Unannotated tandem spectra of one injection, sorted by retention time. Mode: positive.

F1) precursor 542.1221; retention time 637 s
542.122=999; 301.060=772; 302.059=542; 300.064=351; 299.061=265
347.975=248; 303.061=243; 346.974=217; 284.051=195; 282.054=160
348.992=155; 328.961=146; 283.051=132; 418.041=128; 348.974=126
241.092=111; 362.030=111; 227.045=100; 304.058=97; 281.048=94
417.030=91; 363.022=83; 419.043=80; 225.045=74; 327.969=73
416.037=68; 344.008=67; 285.025=63; 268.995=60; 344.979=59
226.045=46; 329.962=46; 285.049=44; 343.019=42; 286.045=40
357.074=39

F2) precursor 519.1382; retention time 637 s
299.065=999; 344.976=583; 300.072=399; 281.053=299; 267.002=202
283.041=158; 171.004=150; 208.054=134; 345.993=119; 345.188=114
517.499=105; 327.953=104; 363.096=100; 363.988=100; 356.183=97
209.077=93; 239.088=92; 339.302=88; 282.049=87; 284.029=78
252.162=76; 417.023=76; 359.024=73; 285.014=71; 305.897=70

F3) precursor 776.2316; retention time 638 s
355.072=999; 299.061=355; 356.070=317; 429.083=288; 281.054=219
427.220=216; 303.024=208; 371.103=208; 300.055=196; 430.094=164
694.002=159; 286.019=135; 698.998=127; 449.092=119; 357.267=115
268.982=110; 434.136=110; 341.014=107; 373.102=102; 459.375=98
554.007=96; 268.004=92; 341.220=89; 343.027=86; 319.065=84
605.569=83; 656.235=78; 373.077=75; 297.085=72; 359.022=72
360.039=67; 593.579=67; 445.082=66; 627.383=64; 759.440=63
737.535=58

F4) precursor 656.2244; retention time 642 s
237.080=999; 238.080=287; 311.092=171; 239.080=147; 568.120=129
545.408=123; 317.078=114; 420.749=113; 426.127=95; 433.091=91
535.476=88; 536.490=78; 313.111=75; 315.105=71; 297.046=63
606.416=63; 225.078=62; 468.440=62; 301.210=58; 607.316=58
654.582=55; 654.520=53; 237.252=46; 474.910=38

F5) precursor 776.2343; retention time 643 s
355.069=999; 360.031=329; 429.084=295; 357.071=283; 281.046=261
373.103=223; 341.027=195; 503.107=193; 299.056=191; 305.232=183
693.983=175; 694.013=164; 268.974=161; 589.548=161; 371.099=158
285.008=144; 563.507=142; 266.997=136; 300.071=132; 465.365=130
356.080=126; 321.131=122; 359.066=118; 430.068=118; 297.088=116
507.378=116; 535.035=116; 223.057=114; 282.050=110; 376.273=108
359.022=106; 724.680=106; 359.205=100; 650.060=100; 507.175=96
604.527=96

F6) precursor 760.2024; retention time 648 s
355.072=999; 299.063=762; 223.061=410; 356.076=351; 281.050=285
285.006=280; 359.033=270; 300.063=243; 371.101=207; 429.090=200
225.036=126; 373.083=122; 431.078=107; 224.073=104; 208.036=102
227.023=98; 357.071=96; 301.055=95; 303.016=86; 430.083=83
298.078=78; 505.100=74; 341.016=71; 372.106=71; 267.000=67
415.051=63; 283.044=59; 564.265=55; 247.133=53; 542.023=50
360.029=48; 591.539=48; 226.041=46; 545.841=46; 297.083=45
282.071=44

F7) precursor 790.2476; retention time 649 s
355.069=999; 237.080=533; 299.063=411; 285.010=352; 359.029=272
356.072=223; 429.089=203; 223.067=165; 341.019=143; 357.072=136
301.057=135; 371.099=117; 281.052=105; 361.027=99; 430.100=92
266.995=88; 238.079=82; 239.086=82; 431.081=72; 372.103=62
225.044=61; 300.056=61; 415.037=56; 240.095=55; 445.119=49
360.029=48; 373.080=42; 343.018=41; 342.025=40; 400.062=39
477.323=33; 299.727=30; 268.976=29; 359.181=29; 340.035=28
207.033=27

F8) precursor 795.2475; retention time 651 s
355.067=999; 356.072=715; 237.082=670; 360.032=594; 357.067=444
285.012=438; 299.065=427; 359.025=343; 373.104=313; 301.065=287
430.083=248; 223.064=241; 361.015=240; 224.066=237; 432.084=233
238.078=225; 287.007=223; 358.077=223; 286.013=195; 227.037=189
239.079=189; 300.064=184; 302.058=177; 361.048=175; 225.037=169
225.059=164; 431.086=144; 553.485=134; 375.082=131; 281.048=125
341.022=124; 429.107=124; 311.099=123; 283.059=117; 326.955=113
417.033=113

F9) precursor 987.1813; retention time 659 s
930.225=999; 929.223=850; 429.090=538; 931.213=406; 355.063=388
588.088=197; 932.229=187; 299.069=179; 357.142=149; 931.033=137
934.919=133; 549.033=131; 415.056=129; 301.052=127; 418.983=109
507.092=109; 463.929=102; 563.070=102; 433.075=100; 476.990=100
564.077=94; 939.001=90; 475.995=86; 241.099=76; 359.041=64
929.482=52

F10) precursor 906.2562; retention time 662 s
355.070=999; 429.091=802; 359.029=617; 299.063=519; 360.027=475
239.095=345; 341.011=291; 225.045=286; 430.082=259; 357.069=255
240.090=253; 221.080=248; 300.065=209; 415.037=175; 489.059=167
295.104=161; 369.129=156; 373.072=156; 476.012=147; 321.281=143
336.204=143; 297.090=126; 363.015=119; 782.949=117; 356.077=116
209.025=110; 448.091=105; 549.004=100; 344.984=98; 812.007=98
358.050=96; 432.099=95; 281.046=93; 605.565=91; 343.016=85
431.088=85

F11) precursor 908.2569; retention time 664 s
355.068=999; 429.086=751; 299.059=532; 359.035=519; 239.095=443
356.074=363; 301.063=309; 281.048=285; 415.036=249; 357.079=230
225.054=225; 341.022=216; 300.059=210; 361.026=209; 430.084=201
240.097=199; 342.016=199; 417.042=194; 343.006=176; 402.986=154
360.033=132; 490.050=124; 223.066=123; 431.082=112; 283.046=109
296.102=104; 604.550=104; 226.042=97; 400.986=96; 222.082=95
285.016=85; 237.096=79; 303.031=77; 491.054=76; 286.016=75
327.963=75

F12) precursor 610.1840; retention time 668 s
355.070=999; 239.094=322; 285.009=275; 299.061=251; 356.070=178
221.087=153; 266.998=139; 400.984=131; 418.995=126; 287.008=116
281.049=115; 300.064=110; 225.038=109; 357.065=103; 268.976=96
303.018=91; 415.033=90; 240.095=83; 421.003=68; 227.027=66
420.000=66; 402.988=66; 241.095=59; 282.056=58; 344.978=58
416.042=53; 223.084=49; 374.077=49; 359.027=47; 339.292=45
286.012=43; 373.079=43; 355.225=43; 283.030=41; 326.968=39
341.003=39

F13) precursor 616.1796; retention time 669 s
357.069=999; 358.070=787; 359.065=613; 287.008=605; 300.063=465
301.062=445; 285.010=440; 286.012=435; 299.059=367; 356.069=360
241.094=344; 355.068=342; 268.997=319; 288.009=286; 239.094=274
420.991=273; 421.990=260; 240.097=242; 283.051=235; 302.059=226
403.979=205; 418.029=170; 402.978=168; 422.990=166; 347.970=165
242.092=146; 360.064=145; 404.982=139; 221.083=138; 267.999=133
417.032=125; 303.053=121; 376.079=118; 284.051=116; 346.970=115
266.999=107

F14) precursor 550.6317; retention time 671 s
550.624=999; 355.066=183; 285.011=169; 299.064=128; 427.167=96
515.353=95; 466.904=92; 371.220=79; 547.300=60

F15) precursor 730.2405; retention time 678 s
237.080=999; 238.083=204; 207.069=104; 311.095=97; 239.082=80
241.042=55; 727.910=54; 281.051=47; 199.021=41; 240.075=40
225.079=39; 727.481=35; 633.513=34; 223.030=33; 223.068=31
315.199=30; 395.221=28; 238.163=25; 727.554=23; 728.447=22
429.089=21; 549.392=21; 615.435=21; 312.088=20

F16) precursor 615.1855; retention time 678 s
357.069=999; 299.057=509; 356.069=492; 241.091=354; 355.070=345
240.094=340; 283.051=319; 402.986=276; 268.003=271; 358.072=268
285.007=262; 302.060=254; 301.061=250; 221.082=225; 419.992=225
288.011=213; 375.071=194; 419.000=188; 289.000=185; 266.995=180
270.982=168; 269.985=166; 305.013=165; 421.000=160; 360.060=159
286.012=154; 400.983=147; 402.005=144; 303.015=142; 239.098=141
191.001=132; 223.080=126; 227.034=126; 415.041=124; 346.967=123
304.067=117

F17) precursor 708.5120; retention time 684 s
551.329=999; 496.271=503; 607.398=457; 495.265=379; 552.333=197
663.445=170; 281.291=164; 664.490=164; 553.331=155; 439.220=140
609.397=133; 706.450=112; 472.188=101; 389.017=95; 705.526=90
589.473=87; 665.385=82; 608.400=77; 473.379=53; 611.496=50
551.410=45

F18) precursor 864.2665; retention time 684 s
355.070=999; 237.079=653; 359.028=622; 299.065=354; 356.070=295
429.086=285; 357.071=240; 360.029=209; 238.081=185; 341.018=170
371.106=143; 223.068=138; 281.054=132; 415.037=122; 430.087=112
285.011=97; 503.102=92; 239.095=88; 297.079=85; 300.061=83
372.108=79; 225.039=67; 447.123=66; 373.089=62; 416.034=58
361.022=56; 503.132=53; 342.018=51; 418.993=48; 207.037=41
343.018=40; 302.054=39; 418.040=39; 344.986=39; 445.114=38
431.094=37

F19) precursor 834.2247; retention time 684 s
355.071=999; 299.064=419; 371.101=339; 356.068=326; 281.052=295
360.031=291; 359.027=270; 285.013=207; 225.045=206; 223.064=178
429.111=177; 357.065=159; 429.094=140; 373.088=139; 266.999=128
361.024=121; 372.102=116; 298.080=103; 300.060=98; 400.986=97
415.033=96; 431.083=95; 297.084=90; 283.031=85; 302.055=84
286.007=82; 779.213=79; 301.081=74; 430.084=72; 303.030=70
375.078=66; 282.046=50; 702.015=49; 299.106=45; 326.952=45
267.994=44

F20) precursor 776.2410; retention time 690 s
355.070=999; 299.068=306; 371.097=279; 285.011=255; 356.071=211
300.068=200; 297.079=194; 429.098=189; 359.023=177; 430.090=172
357.064=165; 303.033=159; 554.011=158; 416.046=149; 225.042=147
374.089=147; 227.019=141; 223.062=137; 176.999=133; 729.494=118
287.005=111; 357.096=110; 343.028=102; 359.053=100; 297.275=97
224.071=88; 742.730=84; 240.099=78; 497.320=78; 518.096=78
269.010=72; 286.006=72; 341.009=72; 497.280=68; 300.098=67
493.226=67

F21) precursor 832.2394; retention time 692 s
355.071=999; 299.059=535; 239.096=411; 281.054=304; 356.070=294
356.094=257; 300.063=209; 221.094=170; 341.021=170; 266.997=169
318.070=152; 374.111=148; 475.994=125; 429.079=119; 222.086=110
285.015=106; 324.984=103; 418.995=103; 268.978=101; 241.090=100
429.112=97; 432.656=97; 563.080=92; 286.010=89; 503.101=89
751.301=89; 415.029=88; 359.023=86; 416.044=85; 489.045=83
460.958=79; 551.026=76; 282.049=73; 560.518=67; 578.126=63
223.070=58

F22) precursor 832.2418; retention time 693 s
355.070=999; 299.063=798; 415.035=436; 356.075=345; 239.095=311
221.082=286; 357.066=274; 281.048=241; 416.043=237; 285.012=233
360.027=229; 359.023=200; 283.056=163; 373.079=155; 344.976=152
430.087=137; 401.977=116; 431.086=108; 417.043=106; 420.001=104
326.957=103; 829.650=95; 226.045=91; 222.088=90; 323.297=84
490.054=82; 256.009=79; 419.012=78; 223.059=77; 564.448=71
295.105=70; 287.003=68; 225.045=65; 361.051=64; 420.995=64
462.184=61

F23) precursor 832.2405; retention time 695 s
355.069=999; 299.063=576; 356.072=342; 359.030=277; 239.096=214
429.084=180; 415.039=174; 241.091=142; 221.087=141; 300.064=134
357.074=125; 240.097=121; 281.050=120; 416.046=109; 341.020=108
225.042=105; 361.025=81; 417.032=80; 266.999=80; 400.978=77
418.028=62; 227.034=62; 360.037=61; 285.010=60; 490.051=58
430.098=56; 223.080=55; 431.085=55; 342.029=54; 418.995=53
358.064=50; 284.041=50; 362.984=49; 282.053=46; 505.103=46
476.009=44

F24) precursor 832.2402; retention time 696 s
355.069=999; 299.065=556; 359.027=359; 356.071=356; 239.095=343
415.038=249; 357.067=234; 281.054=216; 416.035=195; 221.087=171
373.079=170; 285.017=152; 429.085=135; 300.059=115; 341.020=98
301.059=96; 344.978=96; 360.031=85; 295.108=79; 417.038=78
226.040=78; 225.043=77; 240.095=77; 430.088=75; 489.056=72
400.986=71; 358.072=67; 433.044=60; 418.998=54; 490.050=52
227.017=49; 361.026=48; 282.049=46; 303.024=44; 342.018=42
222.087=40

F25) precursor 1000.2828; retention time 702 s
355.070=999; 371.101=444; 430.082=418; 299.058=363; 359.030=277
281.053=261; 356.067=226; 300.048=217; 358.062=196; 503.103=188
445.113=180; 372.112=170; 225.042=164; 344.987=141; 415.040=141
343.004=139; 342.015=130; 339.041=123; 359.079=117; 357.062=114
326.981=111; 373.098=104; 505.098=98; 285.007=95; 429.086=86
239.093=83; 298.093=83; 428.792=83; 416.011=81; 301.053=78
563.074=67; 433.033=63; 361.021=59; 577.111=54; 357.140=53
881.730=53

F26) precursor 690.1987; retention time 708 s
361.027=999; 357.068=912; 360.027=861; 359.027=608; 225.042=582
362.027=529; 356.070=521; 358.067=455; 363.024=440; 343.019=430
344.018=390; 432.084=386; 301.060=338; 355.072=329; 240.097=320
431.086=293; 286.007=288; 420.994=257; 239.095=252; 341.021=248
430.089=234; 433.089=204; 285.009=197; 342.015=184; 226.046=183
287.009=167; 429.087=166; 299.065=157; 223.080=145; 227.041=132
241.090=122; 403.983=121; 401.984=117; 305.016=110; 282.059=99
283.048=97

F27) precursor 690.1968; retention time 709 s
361.027=999; 360.029=659; 362.025=643; 357.068=528; 343.016=511
359.026=457; 432.086=416; 431.086=404; 358.068=340; 344.016=333
239.094=296; 225.043=294; 356.071=279; 241.093=269; 342.020=263
363.026=248; 227.039=240; 341.016=218; 355.067=171; 242.092=158
226.044=157; 240.098=155; 345.008=145; 301.062=142; 285.009=136
299.063=127; 420.994=102; 302.060=92; 433.085=90; 478.003=90
430.089=89; 281.055=81; 402.985=81; 420.000=77; 417.039=75
283.054=74

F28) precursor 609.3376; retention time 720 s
609.340=999; 356.069=241; 355.067=205; 299.066=166; 239.091=109
448.931=107; 486.139=91; 357.051=89; 189.031=88; 300.317=82
341.206=79; 607.324=72; 607.401=62; 549.447=58; 415.034=45

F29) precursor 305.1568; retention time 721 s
305.156=999; 205.143=104; 260.878=88; 276.170=69; 303.153=46
234.813=37; 287.144=25

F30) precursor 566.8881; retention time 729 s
226.954=999; 563.363=258; 564.383=225; 323.066=211; 386.130=178
258.024=170; 322.142=150; 377.145=143; 289.899=141; 523.965=141
236.912=137; 238.906=135; 451.858=133; 216.932=123; 471.222=119
232.891=115; 565.349=115; 299.128=110; 520.218=110; 505.085=107
360.820=100; 434.838=98; 565.127=98; 359.856=86; 254.874=78
228.783=53

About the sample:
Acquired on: maXis
Method: C18 reversed phase, ESI, maXis Q-TOF
Run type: blank
Title: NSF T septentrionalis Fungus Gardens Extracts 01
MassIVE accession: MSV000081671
